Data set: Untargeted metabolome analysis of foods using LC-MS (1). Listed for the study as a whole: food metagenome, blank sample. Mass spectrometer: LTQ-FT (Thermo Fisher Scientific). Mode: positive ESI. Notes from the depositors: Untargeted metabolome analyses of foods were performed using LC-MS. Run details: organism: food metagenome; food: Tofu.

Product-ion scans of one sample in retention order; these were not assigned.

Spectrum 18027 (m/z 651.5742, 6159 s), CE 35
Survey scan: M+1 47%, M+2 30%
strong (>30%): 595.121 577.635 369.291
medium (5-30%): 633.208 619.727 588.232 570.479 351.429 311.190

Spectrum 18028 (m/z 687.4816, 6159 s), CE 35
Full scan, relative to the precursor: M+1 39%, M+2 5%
strong (>30%): 669.020 587.651 573.621 391.393 335.322
medium (5-30%): 670.368 669.739 603.253 586.737 574.645 547.573 527.522 409.322 392.285 375.267 373.321 353.425 319.359

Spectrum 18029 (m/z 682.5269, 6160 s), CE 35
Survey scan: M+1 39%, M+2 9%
strong (>30%): 665.345 585.568 430.485 389.420 317.356
medium (5-30%): 666.068 648.272 630.649 601.512 586.642 572.511 571.364 511.396 431.410 388.781 373.405 333.312 254.994

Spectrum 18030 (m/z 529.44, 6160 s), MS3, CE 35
strong (>30%): 511.412 473.574 455.570 437.440 419.484
medium (5-30%): 501.565 493.414 475.497 447.323 417.373 409.324 367.400 341.433 339.305 325.589 313.391 281.287 225.215

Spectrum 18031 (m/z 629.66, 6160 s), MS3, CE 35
strong (>30%): 611.544
medium (5-30%): 537.371 513.501 441.462 431.558 353.558 349.410 229.015
weak (<5%): 555.626 489.542 439.538 421.334 411.631

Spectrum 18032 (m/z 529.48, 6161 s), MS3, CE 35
strong (>30%): 511.589 437.380 419.383
medium (5-30%): 475.382 473.407 465.796 456.458 455.474 447.518 445.570 438.601 427.584 421.402 403.595 325.201 311.403 307.278 285.375

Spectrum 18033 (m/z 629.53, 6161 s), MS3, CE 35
strong (>30%): 611.602
medium (5-30%): 593.426 555.390 537.615 501.504 343.296 333.467 317.318 277.462
weak (<5%): 587.657 419.588 383.474 335.114

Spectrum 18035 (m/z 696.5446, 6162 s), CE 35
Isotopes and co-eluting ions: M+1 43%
strong (>30%): 629.564 611.549 529.446
medium (5-30%): 664.547 647.492 646.429 628.420 547.475 515.504 511.521 489.306
weak (<5%): 678.473 517.539

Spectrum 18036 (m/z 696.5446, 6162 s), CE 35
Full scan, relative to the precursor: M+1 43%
strong (>30%): 630.569 629.527 611.545 530.466 529.410
medium (5-30%): 679.531 678.409 648.413 647.435 612.601 547.485 516.485 512.498 511.525 490.514 489.395
weak (<5%): 437.205 335.263

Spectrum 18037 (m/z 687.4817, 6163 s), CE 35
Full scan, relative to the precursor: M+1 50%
strong (>30%): 669.591 587.631 573.556 391.412 335.347
medium (5-30%): 668.658 603.570 588.591 586.760 574.539 547.520 527.457 409.240 392.382 375.340 373.136 353.322 319.312

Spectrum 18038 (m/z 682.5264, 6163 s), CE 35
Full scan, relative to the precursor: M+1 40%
strong (>30%): 665.543 585.521 571.463 530.723 430.430 389.402 373.416 333.297 317.273
medium (5-30%): 664.932 647.918 633.479 616.647 602.574 586.636 573.686 572.538 371.764

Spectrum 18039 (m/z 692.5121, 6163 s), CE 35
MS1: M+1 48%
strong (>30%): 643.448 625.565 545.392
medium (5-30%): 674.585 661.215 642.678 624.955 607.499 543.435 531.436
weak (<5%): 673.604

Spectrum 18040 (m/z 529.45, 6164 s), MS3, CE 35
strong (>30%): 511.571 473.581 455.459 437.503 419.481
medium (5-30%): 493.542 475.481 431.392 409.585 369.342 359.466 351.189 339.353 325.147 241.150 211.245 195.143 185.200

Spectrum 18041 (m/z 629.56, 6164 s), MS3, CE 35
strong (>30%): 611.614
medium (5-30%): 601.272 572.837 555.570 519.812 515.457 473.565 399.341 277.310
weak (<5%): 593.639 536.944 391.582 291.288 279.429 261.373

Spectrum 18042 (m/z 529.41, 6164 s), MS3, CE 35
strong (>30%): 511.503 473.511 455.407 437.543
medium (5-30%): 512.591 493.638 445.355 436.897 419.366 391.465 369.318 357.420 341.299 311.404 271.276 239.266 227.174 209.104

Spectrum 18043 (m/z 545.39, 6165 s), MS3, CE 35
strong (>30%): 277.253
medium (5-30%): 527.458 435.529 295.140 258.821 241.244
weak (<5%): 443.486 339.493 169.257

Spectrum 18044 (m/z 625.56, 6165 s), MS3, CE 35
strong (>30%): 607.381 431.131
medium (5-30%): 551.713 533.801 515.712 511.272 469.320 447.620 373.226 353.236 335.462 277.348 273.276 257.434 241.198 233.232 194.856 185.043

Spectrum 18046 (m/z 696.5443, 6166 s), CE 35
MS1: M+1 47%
strong (>30%): 629.645 611.559 529.490
medium (5-30%): 678.474 664.322 647.542 646.612 628.742 547.448 515.488 511.378 489.476
weak (<5%): 546.476

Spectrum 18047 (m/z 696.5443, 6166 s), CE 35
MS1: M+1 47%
strong (>30%): 629.461 530.462 529.444
medium (5-30%): 679.475 678.456 661.624 648.368 647.282 630.465 612.653 611.521 547.504 512.559 511.463 490.446 489.436
weak (<5%): 665.520

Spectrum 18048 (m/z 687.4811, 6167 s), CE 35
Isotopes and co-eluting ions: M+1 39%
strong (>30%): 669.568 587.523 573.513 409.385 391.358 335.354
medium (5-30%): 670.485 668.795 605.453 603.558 588.504 586.867 515.487 501.245 392.399 375.400 373.032 353.212

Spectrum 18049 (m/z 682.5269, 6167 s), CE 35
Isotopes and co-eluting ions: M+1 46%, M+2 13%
strong (>30%): 665.555 613.218 597.689 586.443 585.573 571.430 529.598 511.472 431.297 430.444 389.449 373.248 333.234
medium (5-30%): 566.453 390.181 374.415 372.334 361.296

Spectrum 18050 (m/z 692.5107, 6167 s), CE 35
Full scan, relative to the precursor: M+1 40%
strong (>30%): 643.581 642.629 625.526 545.488
medium (5-30%): 675.457 674.252 661.466 657.650 624.918 607.453 585.344 546.491 544.841 543.353 531.471 355.242 351.305 277.126

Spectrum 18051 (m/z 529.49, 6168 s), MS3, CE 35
strong (>30%): 511.523 473.552 455.482 437.494 419.326
medium (5-30%): 493.431 475.412 431.397 417.338 409.548 403.497 339.341 337.297 325.417 299.546 239.213 197.019 171.254

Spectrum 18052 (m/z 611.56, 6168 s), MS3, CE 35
strong (>30%): 593.537 555.655 537.449 519.414 501.172 421.153 419.633 277.455
medium (5-30%): 525.554 487.665 449.357 431.463 403.568 393.318 347.406 335.457 309.388 242.351

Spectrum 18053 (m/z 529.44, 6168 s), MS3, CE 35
strong (>30%): 511.458 455.486 437.461
medium (5-30%): 493.621 475.532 473.255 463.754 459.187 423.356 419.544 418.914 403.254 391.476 381.639 363.230 306.759 285.161 209.131

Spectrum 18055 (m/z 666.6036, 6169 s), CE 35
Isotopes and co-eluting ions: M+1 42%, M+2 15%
strong (>30%): 648.918 648.016 617.581 599.424
medium (5-30%): 635.616 632.065 631.444 622.698 621.251 607.349 585.528 564.733 520.543 494.372 444.179 346.279 327.170 312.994

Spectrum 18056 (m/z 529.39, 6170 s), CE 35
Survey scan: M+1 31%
strong (>30%): 511.439 437.372
medium (5-30%): 501.515 493.429 485.405 475.433 471.465 455.420 431.373 417.448 355.401 339.228
weak (<5%): 479.244 343.122 325.347 313.349

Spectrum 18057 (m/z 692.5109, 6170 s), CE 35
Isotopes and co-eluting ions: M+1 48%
strong (>30%): 643.586 642.653 625.643 545.424
medium (5-30%): 675.398 674.766 673.933 661.356 639.536 624.962 607.343 585.707 567.688 551.466 546.559 543.434 531.343
weak (<5%): 589.252

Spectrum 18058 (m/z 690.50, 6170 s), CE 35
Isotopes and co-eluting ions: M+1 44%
strong (>30%): 641.471
medium (5-30%): 659.568
weak (<5%): 623.472

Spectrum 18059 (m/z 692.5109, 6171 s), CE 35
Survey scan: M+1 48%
strong (>30%): 663.367 645.522 627.528 545.468
medium (5-30%): 659.461 644.839 626.689 609.668 547.527 505.414 491.463 369.424
weak (<5%): 677.490 676.490 351.348

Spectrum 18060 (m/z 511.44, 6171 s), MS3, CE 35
strong (>30%): 493.488 475.489 455.494 437.397 419.425
medium (5-30%): 469.595 468.439 465.402 457.667 435.307 407.016 353.377 323.251 312.932 305.310 297.293 253.177 216.948

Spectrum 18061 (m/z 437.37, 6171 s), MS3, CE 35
strong (>30%): 419.555
medium (5-30%): 401.665 381.472 367.652 363.395 355.236 351.263 349.093 341.431 339.483 335.426 325.254 321.361 311.306 309.347 297.468 295.247 239.417

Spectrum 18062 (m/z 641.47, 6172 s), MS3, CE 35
strong (>30%): 623.550 365.100 351.154 327.641 293.269 291.355 277.343 275.224
medium (5-30%): 527.731 525.369 347.417 339.247 329.422 279.453 273.049 271.200 214.951 213.044

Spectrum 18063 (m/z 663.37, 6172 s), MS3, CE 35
strong (>30%): 607.396 551.363 369.356
medium (5-30%): 505.418 491.436
weak (<5%): 645.449

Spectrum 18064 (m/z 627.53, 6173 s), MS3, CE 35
strong (>30%): 609.495 277.220
medium (5-30%): 581.630 571.465 553.642 545.652 543.496 517.766 507.508 499.653 455.178 369.496 367.559 311.301 294.981 275.442 264.969 223.424

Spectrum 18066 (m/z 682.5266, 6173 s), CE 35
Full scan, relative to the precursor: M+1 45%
strong (>30%): 664.807 664.186 654.587 647.637 633.717 633.094 629.642 615.198 585.787 571.720 565.596 389.291 387.675 374.291 373.410 372.245 371.406 332.827

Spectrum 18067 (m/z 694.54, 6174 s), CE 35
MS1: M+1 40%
strong (>30%): 663.303 645.478 627.449 545.350
medium (5-30%): 676.740 662.667 659.581 644.846 609.596 546.379 505.459 491.420 369.317 351.230
weak (<5%): 641.544 547.455

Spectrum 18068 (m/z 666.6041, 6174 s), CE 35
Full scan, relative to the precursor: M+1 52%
strong (>30%): 648.418 617.343
medium (5-30%): 635.422 630.304 623.517 621.500 603.552 599.389 592.316 585.844 581.668 577.536 518.515 511.517 494.510 452.746 413.473 368.334

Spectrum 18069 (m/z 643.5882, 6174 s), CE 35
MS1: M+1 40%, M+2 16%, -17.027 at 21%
strong (>30%): 625.540 471.403
medium (5-30%): 626.461 612.312 610.043 594.007 576.226 573.660 545.493 531.270 491.761 415.387 397.442 391.674 372.118 349.057 292.165 239.112

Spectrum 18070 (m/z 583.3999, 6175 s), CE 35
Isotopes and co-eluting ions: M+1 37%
strong (>30%): 421.437
medium (5-30%): 565.476 547.508 533.344 525.333 439.334 403.303 317.098 297.349 269.254
weak (<5%): 564.533 552.357 551.338 381.417 295.242 215.060 201.207

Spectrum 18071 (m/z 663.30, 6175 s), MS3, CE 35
strong (>30%): 607.335 551.388 505.372
medium (5-30%): 645.582 627.220 495.220 491.307 407.660 369.338 277.345

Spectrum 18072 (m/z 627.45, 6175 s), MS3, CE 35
strong (>30%): 609.593 277.179
medium (5-30%): 571.726 553.533 549.602 545.506 527.066 517.490 437.511 427.532 419.354 395.070 367.590 333.462 297.358 295.131 195.250
weak (<5%): 485.750

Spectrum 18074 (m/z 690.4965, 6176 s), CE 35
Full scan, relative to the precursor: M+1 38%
strong (>30%): 641.454
medium (5-30%): 659.382 623.494 543.436

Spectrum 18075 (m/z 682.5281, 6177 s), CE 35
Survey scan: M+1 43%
strong (>30%): 664.701 663.385 633.359 632.741 629.583 615.457 597.418 529.613 501.843 417.508 389.295 374.349 373.381 369.336 352.168 331.241 317.193 226.836

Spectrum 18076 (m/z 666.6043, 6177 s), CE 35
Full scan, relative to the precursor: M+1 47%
strong (>30%): 648.266 635.525 617.495
medium (5-30%): 650.815 649.186 631.472 603.677 599.679 599.015 585.591 581.228 563.938 487.797 459.080 424.417 373.342 365.280 328.344

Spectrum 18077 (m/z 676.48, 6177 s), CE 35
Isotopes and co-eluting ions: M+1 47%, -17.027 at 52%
strong (>30%): 659.585 658.701 657.653 641.430 609.404 541.394
medium (5-30%): 639.778 631.093 627.486 613.815 608.376 587.909 574.373 573.443 555.107 543.407 535.732 515.475

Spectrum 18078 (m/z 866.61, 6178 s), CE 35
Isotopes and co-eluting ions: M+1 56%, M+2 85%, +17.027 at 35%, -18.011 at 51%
strong (>30%): 848.721 847.952 799.553 781.542 699.411 505.379
medium (5-30%): 849.509 831.293 816.985 798.269 780.576 717.539 698.447 681.534 677.436 659.566 657.489 645.676

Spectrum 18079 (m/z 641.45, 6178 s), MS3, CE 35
strong (>30%): 623.534 291.199 277.143 275.262 273.257
medium (5-30%): 549.071 545.474 525.357 511.715 501.430 399.290 367.472 365.305 351.217 347.489 295.203 293.202 227.103

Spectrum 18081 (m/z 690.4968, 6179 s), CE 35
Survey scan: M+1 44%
strong (>30%): 641.508
medium (5-30%): 623.404
weak (<5%): 659.240 543.473

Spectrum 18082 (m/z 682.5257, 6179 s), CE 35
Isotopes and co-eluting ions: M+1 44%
strong (>30%): 664.623 663.516 654.677 646.986 633.704 633.102 619.530 615.697 529.549 430.524 374.303 373.188 371.450 369.093 317.272
medium (5-30%): 611.552 347.381 316.316

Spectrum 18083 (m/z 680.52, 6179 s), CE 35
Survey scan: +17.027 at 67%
strong (>30%): 663.068 653.483 631.521 613.296 331.338
medium (5-30%): 663.776 649.405 645.682 644.993 627.433 625.343 545.637 521.478 424.155 389.228 387.305 373.380 365.254

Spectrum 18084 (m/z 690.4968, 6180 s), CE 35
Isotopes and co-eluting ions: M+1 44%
strong (>30%): 642.570 641.491
medium (5-30%): 543.350
weak (<5%): 659.433

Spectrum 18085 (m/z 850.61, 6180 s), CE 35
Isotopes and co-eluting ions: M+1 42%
strong (>30%): 801.436 783.695 765.470 701.519 679.555 677.566 643.567 507.387 491.396
medium (5-30%): 833.421 832.490 831.419 791.405 755.692 685.662 683.516 607.812 597.413

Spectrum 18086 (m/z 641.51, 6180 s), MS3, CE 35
strong (>30%): 623.513 293.293 291.243 277.192 273.297
medium (5-30%): 567.725 527.600 519.680 443.532 347.239 341.284 329.383 317.370 307.406 294.515 275.137 227.038 219.222

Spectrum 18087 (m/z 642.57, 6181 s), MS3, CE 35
strong (>30%): 624.631 614.724 568.564 351.672 335.649 292.318 291.306 276.266 275.393 274.241 273.324
medium (5-30%): 550.582 518.235 424.655 414.736 278.289 227.244 220.236

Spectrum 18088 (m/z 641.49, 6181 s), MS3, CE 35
strong (>30%): 623.643 333.238 331.246 293.359 291.366
medium (5-30%): 586.080 575.702 476.403 475.678 447.814 396.277 361.327 351.242 335.303 289.040 272.983 239.164 193.172

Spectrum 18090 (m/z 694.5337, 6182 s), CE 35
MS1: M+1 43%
strong (>30%): 663.488 645.517 627.460 545.386 505.440
medium (5-30%): 662.859 659.480 644.641 641.354 609.523 491.375 351.348

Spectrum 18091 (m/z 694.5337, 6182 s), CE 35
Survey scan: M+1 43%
strong (>30%): 647.457 629.551 611.711 529.542
medium (5-30%): 678.328 665.456 664.215 661.392 646.396 643.540 628.474 610.835 546.571 507.567 506.352 505.241 489.523 471.474

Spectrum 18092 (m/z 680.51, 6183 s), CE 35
strong (>30%): 663.115 423.387 373.813
medium (5-30%): 661.967 653.547 649.213 631.502 627.062 617.372 561.028 545.577 487.472 469.825 371.376 361.208 359.340 351.273 317.170

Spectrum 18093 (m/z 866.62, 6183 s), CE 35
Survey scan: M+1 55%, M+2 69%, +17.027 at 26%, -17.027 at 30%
strong (>30%): 848.666 817.431 799.647 798.928 781.653 780.692 717.200 699.578 627.441 545.495 505.405 381.366
medium (5-30%): 797.758 715.516 683.464 681.530 676.915 657.171
